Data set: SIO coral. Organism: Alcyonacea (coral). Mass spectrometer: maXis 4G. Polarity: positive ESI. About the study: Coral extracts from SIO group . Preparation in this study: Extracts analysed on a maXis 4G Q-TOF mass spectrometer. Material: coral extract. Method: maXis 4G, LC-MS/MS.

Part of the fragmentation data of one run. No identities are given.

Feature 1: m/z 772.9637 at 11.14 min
> 15 %: 119.1413 123.1378 147.0512 147.1857 313.2816 497.5417 521.5580 575.7795 576.7826 577.7837 593.7944
≤ 15 %: 95.1328 117.1322 121.1500 123.1614 131.1507 134.1307 179.2225 189.2420 243.1931 365.4070 594.7916 770.9074 771.3799

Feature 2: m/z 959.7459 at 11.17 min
> 15 %: 573.3170 607.3305 649.3429 650.3481 651.3518 959.7503
≤ 15 %: 117.1020 145.1145 286.8930 349.2146 367.2203 388.2666 531.2450 536.2704 552.3339 574.3179 589.3181 590.3127 591.3530 605.3497 608.3194 609.3235 617.3041 618.3272 621.3401 622.3291 643.3602 652.3396 665.3488 665.5528 666.3554 668.3523 680.3709 681.3821 682.3817 899.7209

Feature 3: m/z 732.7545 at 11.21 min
> 15 %: 144.1374 236.2059 456.4764 472.4772 474.4927 475.4952 476.4491 494.4671 495.4705 732.7563
≤ 15 %: 118.1045 122.1009 151.1358 162.1546 184.1151 218.1958 237.2080 238.2108 279.2005 391.3500 409.3819 412.4802 429.4546 446.4577 452.4325 457.4831 473.4787 477.4538 478.4560 494.4276 496.4827 498.5009 500.5187 674.8212 729.7856 730.6763

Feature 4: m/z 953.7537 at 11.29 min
> 15 %: 588.3608 615.3571 616.3583 617.3552 643.3605 644.3611 953.7540
≤ 15 %: 527.2856 529.3354 539.3233 540.3270 542.2961 556.3489 557.3309 559.3274 560.3694 561.3633 569.3004 589.3635 590.3627 601.3450 615.2090 618.3593 631.3702 645.3616 646.3585 674.3857 675.3901 676.3940 677.3886 893.7208 894.7269 895.6949 896.7155 921.7191 922.7402

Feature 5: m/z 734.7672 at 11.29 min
> 15 %: 236.2059 456.4778 474.4890 475.4966 494.4665 496.4844 732.7537 734.7686
≤ 15 %: 144.1343 200.1714 237.2176 279.2493 300.3278 471.4568 472.4799 473.4760 474.4203 475.4470 476.5023 478.4671 496.4304 498.4771

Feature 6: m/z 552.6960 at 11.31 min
> 15 %: 105.1200 107.1349 119.1421 121.1592 131.1453 133.1631 143.1524 145.1694 147.1852 157.1757 159.1917 161.2088 169.1834 171.1974 173.2163 183.2041 187.2362 195.2100 197.2245 199.2422 205.2551 209.2320 211.2496 223.2524 552.6962
≤ 15 %: 135.1815 151.1817 155.1588 156.1690 158.1814 160.2002 168.1774 185.2212 213.2638 251.2984 550.8887

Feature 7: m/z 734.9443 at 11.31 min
> 15 %: 236.2619 496.6024 732.9255 734.9443
≤ 15 %: 121.1586 130.1486 144.1712 145.1778 162.1927 200.2219 218.2419 237.2675 238.2726 343.7518 470.5721 476.5678 478.5192 478.5823 494.5825 496.5404 497.6079 498.6047 731.8157 732.7452 732.8057

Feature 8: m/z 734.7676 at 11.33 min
> 15 %: 236.2047 474.4908 475.4953 496.4803 734.7675
≤ 15 %: 144.1353 162.1508 200.1742 237.2075 369.3791 434.4665 446.4489 456.4754 457.4791 472.4733 473.4742 476.4950 478.4653 479.4751 494.4619 495.4665 496.4283 497.4853 498.4893 732.7495 732.8270

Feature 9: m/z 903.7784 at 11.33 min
> 15 %: 503.3611 537.3771 538.3854 565.3787 566.3821 607.3997 625.4144 626.4184 903.7784
≤ 15 %: 466.3423 492.3693 493.3770 494.3840 504.3656 521.3769 522.3795 539.3877 547.3578 548.3668 549.3807 567.3818 575.3990 581.4138 582.4173 606.3873 608.4056 609.4065 610.4127 624.4050 627.4207 800.7485 816.7500 883.7438 885.7644 886.7673 901.7628

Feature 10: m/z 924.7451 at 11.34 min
> 15 %: 525.3380 526.3401 527.3398 543.3528 544.3561 545.3512 555.3188 556.3165 560.3563 587.3537 588.3569 589.3541 629.3755 646.3792 647.3829 924.7435
≤ 15 %: 525.2094 529.3386 536.3584 541.3260 546.3592 557.3199 559.3476 561.3597 562.3646 573.3328 579.3662 586.3539 588.2971 602.3782 603.3809 628.3671 630.3792 648.3843 920.7870 922.2258

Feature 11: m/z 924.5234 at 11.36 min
> 15 %: 525.2118 526.2157 543.2203 544.2256 545.2257 555.1828 556.1907 560.2238 561.2291 587.2114 588.2155 589.2172 646.2239 647.2274 924.5231
≤ 15 %: 516.1721 516.2417 523.1982 527.2108 541.2062 547.2224 548.2294 557.1852 558.1982 559.2145 563.2222 573.2003 577.2337 590.2097 604.2458 628.2183 629.2176 630.2181 631.2261 648.2289 922.0182

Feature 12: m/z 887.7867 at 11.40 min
> 15 %: 549.3824 591.4043 592.4073 608.4108 609.4195 610.4227 887.7855
≤ 15 %: 503.3659 504.3708 515.3661 521.3784 531.3672 532.3711 536.3715 548.3735 550.3864 551.3900 559.3691 560.3724 577.3832 590.3953 593.4103 611.4260 869.7681 870.7709
